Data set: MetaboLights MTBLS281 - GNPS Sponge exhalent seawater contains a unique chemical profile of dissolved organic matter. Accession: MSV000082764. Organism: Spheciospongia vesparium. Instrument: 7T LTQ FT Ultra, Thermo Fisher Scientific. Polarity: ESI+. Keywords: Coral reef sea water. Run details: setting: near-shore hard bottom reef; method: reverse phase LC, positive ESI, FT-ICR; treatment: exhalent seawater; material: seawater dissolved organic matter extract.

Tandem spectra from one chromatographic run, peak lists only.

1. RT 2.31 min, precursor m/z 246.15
m/z	Intensität
93.0306	7
109.0506	4
123.0067	4
130.0587	5
135.0103	31
139.0058	5
140.0694	10
142.1678	5
152.9532	4
154.1104	20
156.9502	5
158.0390	3
160.0560	8
163.1946	4
173.0528	4
180.9280	15
183.0215	13
185.0312	12
186.0279	13
186.9957	6
190.1684	8
198.0273	22
200.0314	22
200.9866	5
202.0773	11
203.0334	5
204.1209	3
210.0419	11
211.0399	6
214.0625	11
218.0454	8
222.9839	4
223.7688	4
228.0482	100
229.0290	39
237.2915	11

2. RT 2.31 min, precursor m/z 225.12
m/z	Intensität
108.0986	5
127.9021	5
136.9933	3
138.9736	10
140.1143	3
148.1628	3
150.9136	3
152.1403	4
162.1259	4
162.9516	4
164.0306	6
164.9819	9
165.9692	11
166.9472	4
177.0673	4
179.0346	19
180.1010	11
181.0999	14
183.1025	7
188.9402	6
194.1691	5
196.0730	4
196.9720	7
205.9657	19
207.0749	100
208.0112	24
215.8636	9

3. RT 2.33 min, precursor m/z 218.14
m/z	Intensität
84.8641	73
98.9115	4
125.9835	4
144.0053	5
156.1844	4
158.0640	13
158.9465	100
168.0648	18
172.1012	8
172.9266	6
174.1417	11
175.0313	6
175.9383	12
182.0095	6
186.0205	12
190.1158	9
191.1591	5
194.9544	4
199.9813	47
201.0166	14

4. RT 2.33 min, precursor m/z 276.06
m/z	Intensität
142.1160	6
146.0024	5
162.0189	4
173.9756	3
180.1203	5
184.2262	4
186.0398	8
188.1135	8
190.1063	7
198.0723	7
199.0384	3
202.0737	6
204.1788	4
205.0173	7
214.0128	11
215.1437	6
216.0660	94
217.1247	9
218.1112	5
229.0652	9
230.0314	21
231.1393	6
232.1776	18
233.0653	3
234.0752	4
240.1562	13
244.2646	3
248.1043	9
254.1188	3
257.0526	25
258.0828	100
259.1473	12
261.3102	7
267.0914	7

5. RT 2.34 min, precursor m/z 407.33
m/z	Intensität
218.0408	3
237.1537	3
289.9111	3
301.2741	4
307.0983	3
322.3800	4
327.0940	4
328.2186	4
334.1798	3
335.2029	3
343.0538	6
345.1519	12
346.2141	8
348.1212	5
361.0816	10
362.2173	12
363.1686	24
364.2165	9
371.0416	15
372.0509	10
379.2603	3
389.1194	100
390.0683	55
391.2657	6
397.8193	11

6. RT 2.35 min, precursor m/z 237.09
m/z	Intensität
145.9587	100
177.0124	3
191.0210	11
193.0003	3
219.0307	48
220.2008	5
227.7397	4

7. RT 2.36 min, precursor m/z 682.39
m/z	Intensität
286.2826	10
287.8157	5
317.1373	6
324.2239	6
378.0216	16
416.0741	5
440.2592	7
476.2877	6
502.3020	12
520.4797	7
540.6382	7
559.2164	7
564.1838	5
579.9260	6
582.5537	9
584.1772	8
584.8600	10
587.3519	7
594.4210	5
597.4315	12
603.1780	6
608.4280	6
609.2650	8
610.1457	6
617.9742	7
621.2787	7
638.3220	29
639.1873	8
642.2511	5
646.2859	15
647.4717	10
664.0076	100
665.1625	57
666.2941	11
672.6140	12
673.7455	6

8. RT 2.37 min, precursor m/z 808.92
m/z	Intensität
464.0402	12
499.2306	14
500.8479	9
502.9002	7
526.5540	7
549.2247	10
589.0880	8
593.7589	20
605.1838	14
614.7828	8
623.5055	13
633.2604	9
633.7850	6
660.1555	7
661.9028	7
690.8639	7
713.6163	7
724.7476	9
736.4736	9
746.1729	8
746.7634	10
747.2751	7
750.4321	8
759.3116	11
762.1872	7
762.6891	14
764.3983	13
765.1990	22
772.2919	21
777.8708	7
786.5579	19
790.1481	100
791.0045	23
791.5617	8
792.4248	24
799.7069	17

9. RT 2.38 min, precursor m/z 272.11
m/z	Intensität
123.0665	3
155.9430	4
169.0186	66
186.0056	4
212.0392	4
212.9885	25
226.0665	16
228.0878	100
229.9953	66
236.0376	4
253.0865	6
254.0064	93
255.0857	7

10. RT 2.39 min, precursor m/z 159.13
m/z	Intensität
96.9794	3
97.9648	23
98.9657	100
99.9668	52
115.9868	4
116.9461	13
135.9697	6
140.9749	74
142.0269	15

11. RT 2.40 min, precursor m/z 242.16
m/z	Intensität
83.8676	11
84.9928	5
112.0625	3
125.9501	3
127.9956	10
129.0030	8
129.9250	3
142.1024	3
144.1418	4
145.0585	7
149.0856	5
152.0543	3
168.0024	4
178.0400	5
180.0677	8
182.0702	21
183.1127	6
184.0180	5
188.0849	3
196.0130	50
197.0244	37
198.0502	15
200.1317	7
205.9906	11
207.1615	4
210.1294	7
211.0434	3
212.1480	3
214.0918	5
218.9954	7
223.2191	5
224.0737	100
225.0038	15
233.0342	7

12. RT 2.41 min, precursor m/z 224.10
m/z	Intensität
100.9484	13
109.9273	4
123.9563	3
136.0054	7
138.0707	9
146.1480	3
148.0858	3
150.0460	5
152.0755	5
162.1521	6
163.1312	4
164.0296	14
165.0588	9
166.0047	4
177.0858	5
178.0472	18
179.1083	14
180.0928	14
180.9731	5
182.1156	4
182.9568	7
188.0756	5
189.1125	5
196.0799	7
205.0403	18
206.0924	100
207.0397	19
215.0728	5

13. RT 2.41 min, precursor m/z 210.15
m/z	Intensität
83.9290	6
121.9456	4
126.9597	4
133.0440	3
137.1458	5
150.0459	11
152.1152	7
163.9387	12
165.0489	3
166.0573	12
167.1125	6
168.0742	9
174.0746	5
178.0958	4
181.0687	3
182.1802	13
192.0546	100
193.0007	11
201.1743	8

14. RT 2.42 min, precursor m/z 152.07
m/z	Intensität
106.8670	6
108.0419	6
108.9123	13
109.9031	100
110.9692	17
112.0434	6
122.0161	3
123.9973	45
125.0209	11
133.9608	63
135.0276	29
143.0436	16

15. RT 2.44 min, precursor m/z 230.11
m/z	Intensität
170.0965	8
186.0533	100
193.9689	3
212.0179	16
213.0643	3

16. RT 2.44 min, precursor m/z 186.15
m/z	Intensität
59.9063	4
83.9873	4
88.0084	3
97.9703	3
123.9835	4
125.9287	17
126.9274	5
138.0448	4
140.0986	10
142.0457	9
143.9208	22
150.8898	12
153.9559	5
157.8967	4
168.0048	100
168.9691	17
176.8836	9

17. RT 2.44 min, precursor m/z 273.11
m/z	Intensität
169.0284	14
170.0292	43
187.1504	4
211.0005	4
213.0691	17
214.0340	22
227.1052	15
228.0291	17
229.1080	77
230.0844	15
230.9837	55
237.0928	6
245.1000	5
254.0796	11
255.0257	100
256.0919	10
263.7239	6

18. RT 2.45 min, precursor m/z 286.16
m/z	Intensität
222.1921	4
224.1071	6
226.0963	100
240.1289	9
241.0880	7
242.1494	8
244.0861	4
250.1273	9
254.0806	3
258.1343	4
268.1580	77
269.0622	18
276.9508	6

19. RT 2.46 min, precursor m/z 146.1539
m/z	Intensität
73.9259	3
85.9478	100
99.9703	6
128.0556	80

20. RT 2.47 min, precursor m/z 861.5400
m/z	Intensität
296.2105	22
308.0333	24
309.0869	11
359.9905	10
361.2763	18
370.8244	12
381.9982	10
488.9976	13
495.1537	13
506.3177	10
592.2941	21
607.8864	9
611.3190	9
615.0928	13
623.8218	12
628.6345	15
634.0997	10
637.0847	13
643.4590	10
663.9755	20
689.1973	11
699.5740	18
700.9109	15
731.3038	23
754.9520	20
772.1326	12
781.3113	11
789.8997	10
796.8440	15
816.9941	27
821.8927	12
825.3367	18
826.0676	9
830.0262	26
842.9388	100
852.3104	12

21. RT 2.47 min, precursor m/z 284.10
m/z	Intensität
151.9570	100
210.0798	4
220.1886	4
222.1708	5
224.1358	8
225.0150	5
237.1270	5
237.9973	15
239.1715	4
239.9982	6
248.0385	8
249.0714	3
256.1762	4
265.1601	16
266.0492	73
266.9718	11

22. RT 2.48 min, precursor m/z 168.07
m/z	Intensität
97.9075	4
107.9968	5
109.0368	3
109.9432	5
111.9831	6
121.9394	7
123.9494	6
125.9664	100
135.9712	4
140.0275	10
149.9523	72
151.0521	7

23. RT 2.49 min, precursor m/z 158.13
m/z	Intensität
98.0340	100
98.9694	70
101.9817	3
106.8700	12
116.0284	11
139.9931	70
140.9620	18

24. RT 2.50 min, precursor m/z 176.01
m/z	Intensität
82.0462	3
85.0271	4
86.0774	5
101.9652	8
108.9824	3
110.0810	5
127.9934	19
129.9898	32
131.1119	5
133.1682	6
133.9419	5
135.1366	4
140.0948	5
144.1390	4
147.1112	4
147.9562	26
157.0632	7
157.9435	100
158.9930	17
166.1992	4
168.0741	3

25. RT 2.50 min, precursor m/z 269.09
m/z	Intensität
136.9389	54
181.1061	3
183.1838	4
205.1119	5
207.1860	6
208.0741	7
209.1661	12
210.0822	5
222.0597	3
223.1857	17
224.1649	6
225.1309	21
226.2208	3
227.0159	4
233.2535	8
234.0082	4
237.0276	5
241.0922	8
250.0904	14
251.0152	100
252.0541	21

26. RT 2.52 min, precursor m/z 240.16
m/z	Intensität
75.9201	3
148.0485	10
150.0385	44
152.1106	3
166.0739	14
176.0388	3
178.1538	5
180.1182	20
181.0792	6
182.0569	59
194.0765	11
195.0398	5
196.0340	11
204.1584	5
208.1097	9
222.0564	100
223.1556	8
230.7905	6

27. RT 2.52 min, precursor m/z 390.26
m/z	Intensität
129.9611	3
175.1144	3
184.0802	5
201.1183	11
202.0915	3
229.2640	4
243.2529	11
260.2199	25
313.1661	8
316.0037	5
328.0944	4
329.1357	5
330.0785	6
344.0766	7
345.3908	3
346.0872	17
347.0539	5
354.1832	9
355.0480	4
367.3620	3
372.0761	100
373.0147	38
374.1681	5

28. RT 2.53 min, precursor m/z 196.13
m/z	Intensität
83.9506	5
106.9605	3
109.8869	7
111.0604	6
119.0291	3
121.9152	4
123.1473	3
132.0583	3
135.9272	10
137.0361	5
139.0985	4
140.0579	4
149.1373	4
149.9579	27
150.9776	7
152.0445	31
153.9986	14
154.8909	6
161.1702	7
164.0141	6
168.0109	13
175.1320	7
178.0589	100
178.9824	14
181.1004	3

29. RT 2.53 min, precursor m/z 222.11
m/z	Intensität
148.0477	15
149.9974	3
160.0773	5
162.0511	5
164.0455	4
166.0325	6
176.0899	16
177.0571	4
178.0452	15
179.1028	4
180.0404	13
186.1280	4
190.1312	5
192.2309	3
194.1315	11
204.0544	100
205.0867	19
207.2109	11
213.1172	5

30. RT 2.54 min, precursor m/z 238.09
m/z	Intensität
146.0043	3
146.9899	7
176.0455	12
177.9812	3
179.0222	10
187.0613	6
192.1508	6
194.1486	4
210.1022	3
220.0070	100
220.9580	5

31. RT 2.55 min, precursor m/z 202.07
m/z	Intensität
126.1283	5
129.9433	5
142.0458	14
143.0171	7
155.0597	6
156.0610	17
158.0571	4
167.9883	6
168.9811	13
170.1172	4
174.1742	7
184.0621	47
184.8858	6
186.0081	41
186.9580	100
187.9288	3

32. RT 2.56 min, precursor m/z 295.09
m/z	Intensität
166.0310	3
221.0622	4
222.0642	3
231.1095	4
232.0429	4
233.1482	6
234.0704	5
235.1072	5
236.0676	5
237.0485	3
248.1039	7
249.0845	13
250.1155	9
251.1149	12
253.0232	4
258.0646	6
259.2046	6
263.0713	4
264.0085	5
266.1984	4
267.1001	5
276.0703	39
276.9879	100
278.1709	22
285.9850	5

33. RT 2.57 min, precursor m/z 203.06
m/z	Intensität
110.9829	3
141.9976	4
143.9977	9
147.1830	3
154.9639	4
156.9753	23
158.9330	4
160.9723	3
161.9855	3
169.9722	15
175.0280	5
183.9985	7
184.9560	25
185.9865	7
187.0134	5
187.9372	100

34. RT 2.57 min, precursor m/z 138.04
m/z	Intensität
69.9180	5
80.8906	4
82.0103	7
82.9922	3
84.0041	3
95.0000	13
95.9416	84
108.8474	7
109.9754	46
111.1362	15
119.9408	100
120.9546	77
125.8719	8

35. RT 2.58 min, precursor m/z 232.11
m/z	Intensität
93.0303	8
110.0156	17
119.1264	4
123.9580	16
137.9786	5
140.0964	4
140.8293	3
144.0731	3
147.1134	4
150.0017	5
152.1405	8
153.1469	4
168.0973	15
172.0965	3
173.1718	4
173.9682	5
178.1828	9
185.9659	32
187.0679	6
188.2203	7
190.0977	7
196.0939	100
200.0169	3
204.1232	20
214.0738	41
215.1290	9
223.2170	6

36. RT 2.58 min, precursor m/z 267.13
m/z	Intensität
120.1482	5
193.1027	6
195.0007	3
205.1066	7
207.0235	8
208.1044	5
221.0098	23
222.0620	3
223.1772	13
231.1948	6
239.1345	7
249.0633	100
250.0659	22

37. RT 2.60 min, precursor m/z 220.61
m/z	Intensität
96.9626	3
113.9440	3
122.0434	5
135.9487	3
139.0049	4
144.1013	6
149.1642	4
150.0369	6
159.0427	10
160.0733	8
160.9753	11
162.0619	7
163.0737	5
174.1299	13
175.0146	46
176.1767	20
177.0813	25
178.0804	15
184.1357	6
184.9486	5
187.0995	6
188.0409	11
190.9574	5
192.0217	19
193.1593	12
202.0878	80
203.0429	100
204.0687	11
205.1169	5
206.1217	8
210.9315	5

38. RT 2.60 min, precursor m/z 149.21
m/z	Intensität
68.8929	5
72.9131	24
86.9591	6
92.0338	4
97.0436	8
103.0430	5
104.9281	5
105.9431	4
107.9642	41
120.0609	4
121.0480	33
121.9445	19
130.9621	100
132.0897	50
140.0190	37
141.0709	8

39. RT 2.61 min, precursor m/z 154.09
m/z	Intensität
72.0101	8
81.9587	6
94.8914	3
95.9048	23
96.9238	5
98.0860	4
108.9671	9
110.1003	6
110.9921	14
111.9365	78
112.9583	11
122.0715	10
125.0167	4
125.9161	32
127.1064	10
130.9120	24
135.9642	100
137.0264	16

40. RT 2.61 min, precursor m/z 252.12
m/z	Intensität
151.9809	5
164.0466	8
166.1522	6
174.0591	3
175.9937	6
177.0231	8
178.1601	5
180.1084	19
181.9011	4
190.0182	9
191.0409	4
192.1164	30
193.0876	6
194.1158	10
204.9247	6
206.1118	16
207.0448	7
208.0601	85
210.0675	4
216.0876	7
220.1804	4
221.2154	3
221.9880	4
224.1311	10
233.0925	14
234.0306	100
235.0053	19
243.1504	6
